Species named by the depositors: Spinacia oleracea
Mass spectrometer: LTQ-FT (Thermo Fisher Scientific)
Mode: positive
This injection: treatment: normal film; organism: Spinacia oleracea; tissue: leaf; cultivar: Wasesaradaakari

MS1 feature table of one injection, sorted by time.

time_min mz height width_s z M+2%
55.11 1105.721 2.3e4 9 - -
55.11 1382.133 2.2e4 7 - -
55.11 425.290 2.2e4 12 - -
55.11 460.728 2.1e4 10 - -
55.11 368.586 1.5e4 9 - -
55.11 539.605 1.4e4 9 - -
55.11 359.731 1.3e4 14 - -
55.11 269.799 1.3e4 10 - -
55.11 269.804 1.3e4 10 - -
55.11 1118.116 1.3e4 9 - -
55.11 1115.560 1.0e4 9 - -
55.11 359.726 1.0e4 12 - -
55.11 215.843 9.8e3 12 - -
55.11 215.841 9.6e3 12 - -
55.14 267.951 1.8e4 7 - -
55.14 808.410 1.0e4 24 1 -
55.17 691.065 2.3e4 9 - -
55.17 614.286 2.3e4 13 - -
55.17 626.346 2.2e4 10 1 -
55.17 552.859 2.0e4 9 - -
55.17 203.098 2.0e4 24 - -
55.17 265.954 1.9e4 13 - -
55.17 789.787 1.8e4 9 - -
55.17 502.602 1.2e4 11 - -
55.17 394.904 1.2e4 16 - -
55.17 425.279 1.1e4 10 - -
55.17 552.852 1.0e4 32 - -
55.17 460.719 9.9e3 12 - -
55.17 614.276 9.8e3 10 - -
55.39 267.951 9.0e3 16 - -
55.42 691.067 1.2e4 14 - -
55.42 821.910 1.2e4 27 2 -
55.49 270.145 1.1e4 8 - -
55.59 304.640 1.9e4 19 - -
55.62 203.098 1.4e4 12 - -
55.90 304.640 1.2e4 18 - -
